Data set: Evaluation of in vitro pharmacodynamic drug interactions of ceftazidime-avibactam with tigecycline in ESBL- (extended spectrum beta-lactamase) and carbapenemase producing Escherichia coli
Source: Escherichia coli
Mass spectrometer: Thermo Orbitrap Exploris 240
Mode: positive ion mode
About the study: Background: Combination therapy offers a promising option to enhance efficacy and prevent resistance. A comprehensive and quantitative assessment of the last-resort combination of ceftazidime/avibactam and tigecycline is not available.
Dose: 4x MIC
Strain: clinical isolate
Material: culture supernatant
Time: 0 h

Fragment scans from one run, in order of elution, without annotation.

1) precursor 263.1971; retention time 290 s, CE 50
<peaks>
228.4176/4;
70.0650/100
</peaks>

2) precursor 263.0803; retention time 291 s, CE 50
<peaks>
70.0650/100
</peaks>

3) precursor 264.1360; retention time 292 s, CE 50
<peaks>
71.0683/38;
70.0650/100
</peaks>

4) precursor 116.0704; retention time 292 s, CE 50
<peaks>
116.0705/21;
70.0650/100
</peaks>

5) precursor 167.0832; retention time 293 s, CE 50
<peaks>
132.0519/3;
121.0841/100;
120.0806/14;
104.0574/14
</peaks>

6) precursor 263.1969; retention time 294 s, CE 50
<peaks>
70.0650/100
</peaks>

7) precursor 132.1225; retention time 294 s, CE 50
<peaks>
86.0963/100;
44.0494/12
</peaks>

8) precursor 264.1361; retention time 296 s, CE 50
<peaks>
71.0683/39;
70.0650/100
</peaks>

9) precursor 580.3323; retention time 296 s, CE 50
<peaks>
558.0670/9;
263.1398/11;
70.0650/100;
66.9759/10
</peaks>

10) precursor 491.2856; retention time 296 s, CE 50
<peaks>
215.0576/25;
136.0757/48;
120.0806/65;
70.0651/100
</peaks>

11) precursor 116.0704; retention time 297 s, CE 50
<peaks>
116.0705/19;
70.0650/100
</peaks>

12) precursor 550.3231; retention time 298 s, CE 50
<peaks>
263.1392/14;
228.4181/24;
216.6720/5;
197.6557/5;
136.0764/6;
70.0650/100;
67.4631/4
</peaks>

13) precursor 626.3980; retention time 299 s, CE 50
<peaks>
415.8215/33;
267.7568/33;
256.1763/60;
241.8012/37;
197.1287/65;
169.1339/52;
144.8892/31;
98.0607/39;
72.0804/47;
70.0650/100
</peaks>

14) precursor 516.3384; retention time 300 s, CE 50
<peaks>
258.1711/29;
116.0700/30;
86.0965/62;
70.0652/100
</peaks>

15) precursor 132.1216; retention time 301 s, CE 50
<peaks>
86.0963/100;
44.0494/13
</peaks>

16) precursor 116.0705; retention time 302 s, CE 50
<peaks>
116.0705/20;
70.0650/100
</peaks>

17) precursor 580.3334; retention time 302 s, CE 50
<peaks>
365.8414/4;
263.1397/16;
175.9750/4;
70.0649/100
</peaks>

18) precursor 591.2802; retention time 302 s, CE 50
<peaks>
547.9973/15;
378.7952/20;
228.4139/60;
81.5326/17;
80.7907/17;
76.4394/18;
70.0649/100
</peaks>

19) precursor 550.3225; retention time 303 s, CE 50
<peaks>
513.5832/11;
228.4324/46;
228.4000/35;
135.4992/10;
130.6478/11;
70.0650/100;
64.2067/10;
59.2582/9
</peaks>

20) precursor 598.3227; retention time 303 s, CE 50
<peaks>
569.0186/5;
263.1395/13;
72.0807/6;
70.0650/100
</peaks>

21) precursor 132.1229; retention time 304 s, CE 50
<peaks>
86.0963/100;
44.0494/13
</peaks>

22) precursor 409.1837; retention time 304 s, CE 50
<peaks>
409.1871/71;
364.2475/29;
121.0842/43;
120.0808/100;
110.0707/26;
86.0965/64
</peaks>

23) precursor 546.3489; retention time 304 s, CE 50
<peaks>
120.0814/42;
116.0706/80;
86.0966/87;
70.0648/100;
58.9120/39
</peaks>

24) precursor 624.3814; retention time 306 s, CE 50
<peaks>
270.7586/42;
254.1616/70;
195.1125/86;
70.0651/100
</peaks>

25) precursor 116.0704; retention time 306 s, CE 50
<peaks>
116.0705/21;
70.0650/100
</peaks>

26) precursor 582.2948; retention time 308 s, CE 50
<peaks>
319.0852/13;
228.4248/90;
228.3945/22;
192.2563/10;
180.7477/11;
161.1221/11;
152.2534/11;
149.5410/10;
70.0649/100;
62.5794/11
</peaks>

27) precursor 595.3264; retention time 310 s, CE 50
<peaks>
401.8058/33;
332.8892/34;
312.3668/34;
276.1703/100;
259.1435/96;
171.8029/31;
120.0808/52;
91.0544/79;
84.0812/50;
75.9134/36;
70.0649/37
</peaks>

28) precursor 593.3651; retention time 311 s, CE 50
<peaks>
276.1711/100;
259.1443/100;
150.8251/27;
120.0807/53;
91.0542/49;
84.0810/35
</peaks>

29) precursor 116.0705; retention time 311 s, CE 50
<peaks>
116.0705/20;
70.0650/100
</peaks>

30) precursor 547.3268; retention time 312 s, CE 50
<peaks>
440.9815/25;
228.4360/45;
228.4053/100;
175.3750/21;
146.7816/20;
80.0715/20;
70.0652/37
</peaks>

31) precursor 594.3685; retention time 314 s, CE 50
<peaks>
277.1748/62;
276.1705/64;
260.1490/62;
259.1438/100;
175.0881/34;
159.1149/36;
120.8929/36;
120.0809/48;
91.0541/71;
84.0806/59
</peaks>

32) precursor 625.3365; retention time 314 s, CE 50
<peaks>
549.1889/40;
276.1703/100;
259.1431/98;
173.1273/45;
120.0809/61;
91.0541/68;
89.0501/42;
84.0808/42;
72.0806/63;
70.0651/48
</peaks>

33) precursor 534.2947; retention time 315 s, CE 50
<peaks>
357.0570/42;
327.9900/43;
303.2487/41;
217.1144/41;
159.1127/61;
72.0808/91;
70.0649/100
</peaks>

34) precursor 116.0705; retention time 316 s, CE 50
<peaks>
116.0705/22;
70.0650/100
</peaks>

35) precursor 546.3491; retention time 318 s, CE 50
<peaks>
531.0172/32;
522.0538/28;
518.4084/30;
448.2184/100;
333.2530/29;
248.1355/38;
237.1119/31;
228.1719/49;
211.1437/40;
198.0911/30;
120.0808/44;
97.0282/32;
86.0965/79;
72.0811/31;
70.0650/44
</peaks>

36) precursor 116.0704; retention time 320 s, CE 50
<peaks>
116.0705/19;
70.0650/100
</peaks>

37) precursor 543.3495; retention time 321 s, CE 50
<peaks>
525.2409/40;
391.8074/36;
226.1542/69;
209.1288/100;
135.0914/31;
125.0714/35;
86.0971/51;
70.0651/70;
60.9132/34
</peaks>

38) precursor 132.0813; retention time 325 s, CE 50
<peaks>
86.0963/100;
69.0698/15;
44.0494/10
</peaks>

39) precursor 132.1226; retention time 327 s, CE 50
<peaks>
86.0963/100;
69.0698/16;
44.0494/10
</peaks>

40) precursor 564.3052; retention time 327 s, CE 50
<peaks>
247.1136/38;
209.7818/28;
116.0720/30;
72.0805/31;
70.0652/100
</peaks>

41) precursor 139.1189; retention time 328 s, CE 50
<peaks>
92.1101/100;
74.0865/19;
47.0532/13;
44.0486/4
</peaks>

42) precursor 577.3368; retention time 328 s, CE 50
<peaks>
228.1710/97;
211.1434/100;
143.0815/55;
134.1468/51;
127.0873/58;
120.0809/75;
86.0602/69;
74.0697/44
</peaks>

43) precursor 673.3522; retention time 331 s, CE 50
<peaks>
531.5188/13;
405.5793/14;
395.0068/11;
228.4173/100;
173.7227/16;
96.0858/13;
83.3546/13
</peaks>

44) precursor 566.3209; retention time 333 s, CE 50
<peaks>
506.1314/57;
403.0659/52;
244.1920/56;
87.9410/47;
86.0963/66;
80.0998/58;
72.0809/100;
70.0648/73
</peaks>

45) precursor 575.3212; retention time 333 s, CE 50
<peaks>
411.0700/34;
255.0530/33;
238.9126/37;
226.1555/91;
209.1285/99;
197.8342/34;
125.0710/48;
86.0970/35;
70.0651/100
</peaks>

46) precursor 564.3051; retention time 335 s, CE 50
<peaks>
228.4359/62;
228.4030/100;
162.3660/8;
158.7210/8;
143.3836/10;
130.4605/8;
117.9445/9;
90.0689/9;
70.0651/22
</peaks>

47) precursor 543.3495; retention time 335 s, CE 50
<peaks>
226.1557/100;
209.1283/80;
171.0216/46;
161.0016/50;
155.1210/51;
96.9289/51;
86.0967/60;
70.0652/84
</peaks>

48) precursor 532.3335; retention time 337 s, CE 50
<peaks>
309.2830/43;
253.7147/47;
116.0708/60;
99.1069/41;
85.9999/47;
70.0651/100;
63.0856/45
</peaks>

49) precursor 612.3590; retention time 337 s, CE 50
<peaks>
173.1295/46;
159.1135/53;
86.0963/85;
72.0807/60;
70.0649/100
</peaks>

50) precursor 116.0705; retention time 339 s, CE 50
<peaks>
116.0705/21;
70.0650/100
</peaks>

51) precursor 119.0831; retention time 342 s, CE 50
<peaks>
60.0762/100;
59.0729/66;
59.0685/49;
58.0650/36
</peaks>

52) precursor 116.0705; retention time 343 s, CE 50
<peaks>
116.0705/20;
70.0650/100
</peaks>

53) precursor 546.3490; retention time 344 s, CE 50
<peaks>
337.9626/15;
228.4167/100;
228.3033/13;
89.2301/14;
86.0963/23;
70.0651/62;
60.1078/17
</peaks>

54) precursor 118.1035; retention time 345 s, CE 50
<peaks>
59.0729/100;
58.0650/46
</peaks>

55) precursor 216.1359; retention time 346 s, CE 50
<peaks>
71.0683/58;
70.0650/100
</peaks>

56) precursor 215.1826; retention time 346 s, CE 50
<peaks>
70.0650/100
</peaks>

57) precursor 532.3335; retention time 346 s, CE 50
<peaks>
215.1396/34;
173.1291/16;
81.0454/12;
70.0650/100
</peaks>

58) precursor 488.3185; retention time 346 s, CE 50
<peaks>
271.8358/32;
254.1598/45;
217.9225/25;
195.1102/27;
157.2061/27;
118.0864/100;
86.0960/40;
70.0652/70
</peaks>

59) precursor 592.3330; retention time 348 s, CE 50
<peaks>
393.7509/32;
251.1501/43;
238.9139/35;
110.0709/45;
99.0098/31;
70.0651/100
</peaks>

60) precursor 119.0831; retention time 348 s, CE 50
<peaks>
60.0762/100;
59.0729/76;
59.0685/51;
58.0650/41
</peaks>

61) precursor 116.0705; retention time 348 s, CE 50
<peaks>
116.0705/21;
70.0650/100
</peaks>

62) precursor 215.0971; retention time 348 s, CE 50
<peaks>
70.0650/100
</peaks>

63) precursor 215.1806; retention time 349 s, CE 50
<peaks>
70.0650/100
</peaks>
